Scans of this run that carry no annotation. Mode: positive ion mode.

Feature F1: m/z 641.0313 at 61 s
268.930 ... 39
337.200 ... 33
339.219 ... 35
393.969 ... 45
435.981 ... 32
455.997 ... 39
456.997 ... 32
518.006 ... 66
522.004 ... 34
540.016 ... 111
561.988 ... 43
562.026 ... 50
577.944 ... 35
582.019 ... 98
601.887 ... 39
602.024 ... 999
602.901 ... 37
602.988 ... 70
603.029 ... 131
617.984 ... 60
619.975 ... 35
637.980 ... 155

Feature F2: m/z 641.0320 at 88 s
125.993 ... 57
331.951 ... 50
338.206 ... 31
393.980 ... 38
455.996 ... 35
518.005 ... 90
540.003 ... 120
542.006 ... 49
543.010 ... 31
562.010 ... 54
582.011 ... 56
602.025 ... 999
603.030 ... 131
604.014 ... 37
617.969 ... 54
637.984 ... 59
638.979 ... 39

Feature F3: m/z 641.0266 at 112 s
248.978 ... 48
317.148 ... 44
337.203 ... 55
416.950 ... 54
455.991 ... 106
517.996 ... 44
519.984 ... 47
522.008 ... 45
538.001 ... 45
540.011 ... 60
562.004 ... 108
582.018 ... 220
602.022 ... 999
603.015 ... 189
619.958 ... 58
622.022 ... 45
637.982 ... 103

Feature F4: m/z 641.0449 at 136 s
339.224 ... 79
357.228 ... 41
522.005 ... 40
538.009 ... 48
540.004 ... 47
542.004 ... 43
581.973 ... 46
582.017 ... 80
601.945 ... 55
602.024 ... 999
603.022 ... 128
604.023 ... 50
637.964 ... 54

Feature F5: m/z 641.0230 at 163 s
212.928 ... 54
356.199 ... 48
369.167 ... 45
455.991 ... 70
518.002 ... 118
538.016 ... 43
539.012 ... 45
540.000 ... 135
562.005 ... 44
582.011 ... 200
599.954 ... 71
602.025 ... 999
603.033 ... 131
619.969 ... 62
622.021 ... 113

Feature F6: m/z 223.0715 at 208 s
97.940 ... 185
114.953 ... 139
116.973 ... 137
132.958 ... 137
169.034 ... 292
177.959 ... 148
191.001 ... 639
192.004 ... 221
196.974 ... 230
207.031 ... 504
208.033 ... 212
209.011 ... 999
210.021 ... 139
212.968 ... 182

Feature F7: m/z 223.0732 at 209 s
151.024 ... 105
152.028 ... 38
164.988 ... 57
167.055 ... 47
167.998 ... 39
168.998 ... 39
169.035 ... 275
171.013 ... 102
178.965 ... 49
180.986 ... 40
191.002 ... 663
192.001 ... 207
192.999 ... 71
196.979 ... 106
198.993 ... 58
207.032 ... 841
208.030 ... 137
209.012 ... 999
210.013 ... 191
211.011 ... 85
213.001 ... 60
214.988 ... 154

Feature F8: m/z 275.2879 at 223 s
88.075 ... 227
102.090 ... 350
106.085 ... 347
149.093 ... 138
201.928 ... 139
230.248 ... 199
256.265 ... 999
257.271 ... 312

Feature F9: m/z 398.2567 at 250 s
115.959 ... 999
131.971 ... 244
133.968 ... 896
149.984 ... 298
151.981 ... 614
183.956 ... 306
204.974 ... 226
247.935 ... 486
265.946 ... 277
287.950 ... 216
331.214 ... 249
333.953 ... 223
337.204 ... 555
338.202 ... 380
339.218 ... 971
355.219 ... 254
355.943 ... 252
357.237 ... 311
373.963 ... 213
375.968 ... 234
393.975 ... 259
395.963 ... 360

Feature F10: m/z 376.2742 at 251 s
105.073 ... 41
124.082 ... 42
126.056 ... 53
191.118 ... 80
208.147 ... 196
209.085 ... 56
209.127 ... 652
210.122 ... 103
218.130 ... 266
219.114 ... 85
274.183 ... 61
275.172 ... 301
276.181 ... 68
277.178 ... 43
292.161 ... 47
292.202 ... 999
293.183 ... 351
294.189 ... 79
302.185 ... 885
303.191 ... 116
331.220 ... 74
358.253 ... 137

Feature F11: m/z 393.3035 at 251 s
187.020 ... 57
209.130 ... 78
230.956 ... 41
247.930 ... 77
259.117 ... 51
275.181 ... 42
288.933 ... 41
292.204 ... 163
293.180 ... 68
294.180 ... 61
302.187 ... 183
303.186 ... 48
337.207 ... 65
345.245 ... 51
376.168 ... 63
376.261 ... 999
377.260 ... 252

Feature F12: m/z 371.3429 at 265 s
139.083 ... 38
156.993 ... 38
211.207 ... 39
229.918 ... 42
247.927 ... 66
265.937 ... 33
268.199 ... 40
268.263 ... 999
269.267 ... 218
269.937 ... 37
270.262 ... 45
270.975 ... 57
285.948 ... 47
287.954 ... 52
288.933 ... 53
291.935 ... 41
297.989 ... 35
311.949 ... 34
329.960 ... 45
351.966 ... 49
353.956 ... 34
355.956 ... 79

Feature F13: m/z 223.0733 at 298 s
117.068 ... 90
132.958 ... 149
135.044 ... 108
138.999 ... 93
155.974 ... 111
169.035 ... 296
187.047 ... 136
191.001 ... 611
191.998 ... 171
193.000 ... 190
196.974 ... 122
207.033 ... 601
209.014 ... 999
210.010 ... 235
211.009 ... 121
213.010 ... 91
214.986 ... 172
215.981 ... 143

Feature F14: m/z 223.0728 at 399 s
101.932 ... 326
171.015 ... 444
187.965 ... 348
190.999 ... 740
192.997 ... 377
207.049 ... 437
208.034 ... 403
209.010 ... 999

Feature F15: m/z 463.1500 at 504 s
149.052 ... 34
167.056 ... 80
207.032 ... 87
223.064 ... 403
224.066 ... 105
225.044 ... 906
226.045 ... 190
227.040 ... 100
265.016 ... 23
267.000 ... 55
268.986 ... 23
281.047 ... 117
282.051 ... 28
283.031 ... 116
284.027 ... 40
285.008 ... 71
297.082 ... 21
299.019 ... 25
299.062 ... 999
300.062 ... 208
301.064 ... 92
355.068 ... 29

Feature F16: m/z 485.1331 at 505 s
93.069 ... 357
223.061 ... 374
227.038 ... 999
228.052 ... 438
285.026 ... 655
299.058 ... 596
300.068 ... 549
301.060 ... 591
302.055 ... 565

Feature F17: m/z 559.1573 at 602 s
95.086 ... 891
171.034 ... 903
223.066 ... 891
303.015 ... 849
357.059 ... 999

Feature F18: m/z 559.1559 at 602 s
224.059 ... 307
225.047 ... 879
227.034 ... 305
285.021 ... 569
286.005 ... 256
287.008 ... 236
299.054 ... 324
300.064 ... 404
301.058 ... 999
303.017 ... 228
355.071 ... 239
357.074 ... 452
358.077 ... 330

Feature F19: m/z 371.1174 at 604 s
149.044 ... 52
167.055 ... 124
169.034 ... 127
225.042 ... 65
250.968 ... 82
265.021 ... 54
267.000 ... 411
267.997 ... 77
268.978 ... 294
269.978 ... 81
270.980 ... 55
281.048 ... 116
282.062 ... 37
283.031 ... 254
284.034 ... 58
285.009 ... 999
286.009 ... 164
287.008 ... 90
299.063 ... 486
300.061 ... 133
301.064 ... 44
303.021 ... 125

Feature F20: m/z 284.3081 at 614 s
100.074 ... 190
111.079 ... 261
115.961 ... 194
130.118 ... 192
135.114 ... 320
186.181 ... 228
192.875 ... 415
202.872 ... 394
209.892 ... 230
215.891 ... 308
225.893 ... 235
226.895 ... 192
228.894 ... 999
229.902 ... 242
230.885 ... 541
233.897 ... 823
235.892 ... 249
238.880 ... 439
246.908 ... 451
247.906 ... 199
254.929 ... 202
256.895 ... 346

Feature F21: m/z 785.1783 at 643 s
154.980 ... 51
184.072 ... 999
184.890 ... 73
185.077 ... 59
284.820 ... 63
381.297 ... 75

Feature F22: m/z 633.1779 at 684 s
170.994 ... 516
223.061 ... 477
265.025 ... 567
299.060 ... 999
355.067 ... 673
356.070 ... 488
357.069 ... 808
361.017 ... 449

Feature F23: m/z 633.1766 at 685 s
167.055 ... 226
223.067 ... 240
224.062 ... 494
225.046 ... 614
226.042 ... 366
227.039 ... 579
285.010 ... 724
286.011 ... 339
287.004 ... 605
288.008 ... 207
299.060 ... 425
300.064 ... 553
301.067 ... 497
302.062 ... 190
355.070 ... 392
356.073 ... 486
357.071 ... 999
358.073 ... 292
359.022 ... 301
361.023 ... 326
362.026 ... 229
373.084 ... 195

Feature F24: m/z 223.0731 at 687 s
96.936 ... 155
114.945 ... 91
132.957 ... 215
140.954 ... 84
148.937 ... 88
148.957 ... 117
155.976 ... 266
162.968 ... 128
169.034 ... 479
170.038 ... 153
171.007 ... 242
177.953 ... 152
180.977 ... 84
191.002 ... 850
191.996 ... 173
196.974 ... 184
207.034 ... 843
208.034 ... 271
209.010 ... 999
210.010 ... 156
211.010 ... 98
214.983 ... 214

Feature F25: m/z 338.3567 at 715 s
91.052 ... 215
93.069 ... 376
95.085 ... 628
97.066 ... 457
97.101 ... 525
100.076 ... 719
107.085 ... 811
109.100 ... 647
111.079 ... 466
111.116 ... 238
114.091 ... 999
121.100 ... 891
125.096 ... 397
128.108 ... 325
135.115 ... 951
139.111 ... 353
149.133 ... 683
163.148 ... 210
177.165 ... 219
296.330 ... 382
303.308 ... 389
321.313 ... 431

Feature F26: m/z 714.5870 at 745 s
112.998 ... 81
135.116 ... 52
233.225 ... 96
245.228 ... 52
250.253 ... 103
262.255 ... 999
263.253 ... 208
272.260 ... 119
273.274 ... 80
280.259 ... 67
281.267 ... 56
338.282 ... 67
381.299 ... 62
516.481 ... 144
517.484 ... 123
518.496 ... 83
534.482 ... 67
535.490 ... 77
601.533 ... 66

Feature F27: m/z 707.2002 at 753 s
134.982 ... 999
184.074 ... 516
223.064 ... 189
227.037 ... 136
285.007 ... 251
287.014 ... 149
299.059 ... 163
301.057 ... 129
344.024 ... 121
355.074 ... 271
356.078 ... 109
357.071 ... 212
358.068 ... 231
361.029 ... 130
362.034 ... 120
431.089 ... 206
453.233 ... 172
534.514 ... 195
575.490 ... 602
576.487 ... 117
597.483 ... 758
598.484 ... 270

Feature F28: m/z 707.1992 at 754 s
134.983 ... 346
167.057 ... 334
223.066 ... 437
224.063 ... 365
225.047 ... 463
285.010 ... 521
286.014 ... 337
287.009 ... 385
299.064 ... 439
300.061 ... 310
301.061 ... 645
355.071 ... 889
356.068 ... 564
357.069 ... 999
358.069 ... 460
359.029 ... 251
360.029 ... 358
361.028 ... 446
372.102 ... 246
373.100 ... 327
575.501 ... 341
597.485 ... 407

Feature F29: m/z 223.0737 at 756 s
96.938 ... 724
132.958 ... 563
137.961 ... 246
155.975 ... 404
167.053 ... 207
169.034 ... 258
170.034 ... 229
177.958 ... 239
191.005 ... 504
207.030 ... 534
209.013 ... 999
210.009 ... 278
214.986 ... 239

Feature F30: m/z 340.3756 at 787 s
79.055 ... 379
95.084 ... 658
97.062 ... 999
97.105 ... 379
100.077 ... 488
107.086 ... 777
109.102 ... 478
135.116 ... 469
142.116 ... 469
191.182 ... 512
240.233 ... 455
303.299 ... 474
338.345 ... 502

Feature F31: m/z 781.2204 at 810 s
184.074 ... 999
185.065 ... 22
225.043 ... 22
299.071 ... 27
300.064 ... 30
301.063 ... 30
355.070 ... 37
356.068 ... 28
357.068 ... 77
359.028 ... 22
360.028 ... 23
374.096 ... 22

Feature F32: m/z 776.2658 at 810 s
167.058 ... 87
223.063 ... 352
224.064 ... 92
225.042 ... 228
281.052 ... 70
285.010 ... 295
297.084 ... 100
299.062 ... 513
300.062 ... 200
301.064 ... 79
303.023 ... 64
355.070 ... 999
356.069 ... 318
357.070 ... 206
359.027 ... 616
360.028 ... 163
361.026 ... 91
371.100 ... 197
372.102 ... 124
373.090 ... 110
429.084 ... 213
445.119 ... 72

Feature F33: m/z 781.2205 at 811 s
184.074 ... 999
223.063 ... 113
224.061 ... 40
225.044 ... 102
285.009 ... 71
287.011 ... 48
299.061 ... 143
300.059 ... 91
301.059 ... 88
355.068 ... 161
356.070 ... 136
357.069 ... 212
358.065 ... 87
359.029 ... 92
360.026 ... 66
361.025 ... 89
371.104 ... 55
372.096 ... 48
373.099 ... 68
430.083 ... 42
431.082 ... 43
432.090 ... 43

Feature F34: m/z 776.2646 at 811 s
149.043 ... 62
167.055 ... 82
223.063 ... 367
224.067 ... 80
225.044 ... 165
239.095 ... 59
285.012 ... 244
286.011 ... 70
297.082 ... 99
299.062 ... 573
300.062 ... 138
355.070 ... 999
356.071 ... 355
357.071 ... 130
359.029 ... 463
360.029 ... 152
371.102 ... 278
372.103 ... 83
373.087 ... 123
415.033 ... 63
429.088 ... 203
430.089 ... 97

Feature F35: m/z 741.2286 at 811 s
147.064 ... 59
149.044 ... 132
167.055 ... 381
221.086 ... 52
225.043 ... 219
239.094 ... 296
240.096 ... 59
281.051 ... 133
285.010 ... 83
299.062 ... 999
300.062 ... 257
301.059 ... 116
341.016 ... 75
344.977 ... 123
355.067 ... 131
356.073 ... 61
359.028 ... 516
360.032 ... 145
361.025 ... 77
415.036 ... 212
416.042 ... 78
429.089 ... 62

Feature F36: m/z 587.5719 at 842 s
413.982 ... 266
494.000 ... 149
558.016 ... 999
586.054 ... 214

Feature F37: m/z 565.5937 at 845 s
281.296 ... 179
282.279 ... 999
283.283 ... 175
299.307 ... 142
300.312 ... 22
309.328 ... 136
310.311 ... 936
311.315 ... 145
327.337 ... 153
328.337 ... 31

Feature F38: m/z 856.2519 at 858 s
167.055 ... 178
223.064 ... 303
224.063 ... 137
225.052 ... 165
285.010 ... 231
287.010 ... 158
299.062 ... 372
300.061 ... 216
301.062 ... 327
355.069 ... 660
356.070 ... 697
357.070 ... 999
358.069 ... 349
359.027 ... 271
359.060 ... 188
360.032 ... 317
361.026 ... 419
362.029 ... 138
372.103 ... 192
429.087 ... 156
431.086 ... 197
432.086 ... 191

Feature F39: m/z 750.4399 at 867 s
363.195 ... 26
394.152 ... 28
586.093 ... 29
693.350 ... 31
709.380 ... 999
710.382 ... 329
711.379 ... 490
712.378 ... 125

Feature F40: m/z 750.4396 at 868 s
226.109 ... 21
693.350 ... 39
694.338 ... 28
695.341 ... 24
709.275 ... 22
709.381 ... 999
710.387 ... 404
711.380 ... 375
712.380 ... 91

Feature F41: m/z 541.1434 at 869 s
256.127 ... 186
256.262 ... 999
257.268 ... 201
283.270 ... 503
284.269 ... 396
284.298 ... 461
299.065 ... 370
301.071 ... 301
302.065 ... 394
311.294 ... 674
312.299 ... 392
347.976 ... 169

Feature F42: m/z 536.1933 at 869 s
149.045 ... 75
167.055 ... 391
168.056 ... 70
225.038 ... 63
233.158 ... 60
240.098 ... 55
281.050 ... 288
281.295 ... 92
282.281 ... 281
283.037 ... 81
299.061 ... 999
300.055 ... 145
301.067 ... 64
336.803 ... 68
344.980 ... 97
346.979 ... 56
359.028 ... 86
381.805 ... 95
415.033 ... 117
416.030 ... 77
426.815 ... 54
453.777 ... 89

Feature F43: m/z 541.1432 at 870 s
95.086 ... 147
167.057 ... 255
168.056 ... 147
233.028 ... 134
256.263 ... 999
282.280 ... 453
283.126 ... 188
283.261 ... 473
284.266 ... 183
284.297 ... 381
299.059 ... 180
300.070 ... 166
301.062 ... 296
311.296 ... 564
479.189 ... 147

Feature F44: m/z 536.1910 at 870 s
147.063 ... 127
149.043 ... 129
167.053 ... 364
221.085 ... 76
223.063 ... 75
225.043 ... 73
239.090 ... 82
281.051 ... 159
281.291 ... 72
282.279 ... 242
299.026 ... 77
299.063 ... 999
300.062 ... 194
301.059 ... 132
336.804 ... 105
344.980 ... 141
345.978 ... 107
354.815 ... 74
359.029 ... 147
360.037 ... 80
381.796 ... 85
415.040 ... 163

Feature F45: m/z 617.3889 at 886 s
115.966 ... 180
203.141 ... 178
219.172 ... 999
220.180 ... 267
252.111 ... 168
259.172 ... 274
335.097 ... 150
351.125 ... 178
351.959 ... 187
352.127 ... 199
393.975 ... 269
395.966 ... 218
413.977 ... 416
415.981 ... 189
475.985 ... 216
477.980 ... 157
540.002 ... 906
558.009 ... 350
615.454 ... 170

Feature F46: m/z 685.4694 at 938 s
369.199 ... 999
451.394 ... 870
572.473 ... 771

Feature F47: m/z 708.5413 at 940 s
134.981 ... 73
327.088 ... 28
383.135 ... 56
439.201 ... 210
440.206 ... 43
495.267 ... 912
496.262 ... 263
497.279 ... 58
551.243 ... 46
551.327 ... 999
552.329 ... 358
553.334 ... 50
577.525 ... 28
597.486 ... 30
598.487 ... 32
607.390 ... 919
608.389 ... 236
609.396 ... 79
663.454 ... 533
664.455 ... 295
665.454 ... 42
666.455 ... 41

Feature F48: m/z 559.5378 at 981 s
123.043 ... 999
183.065 ... 728

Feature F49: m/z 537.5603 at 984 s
256.262 ... 77
281.297 ... 186
282.219 ... 44
282.280 ... 999
283.275 ... 148
284.284 ... 41
299.304 ... 160
310.309 ... 29
311.296 ... 71
381.804 ... 43

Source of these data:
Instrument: maXis
Sample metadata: run type: blank
Title: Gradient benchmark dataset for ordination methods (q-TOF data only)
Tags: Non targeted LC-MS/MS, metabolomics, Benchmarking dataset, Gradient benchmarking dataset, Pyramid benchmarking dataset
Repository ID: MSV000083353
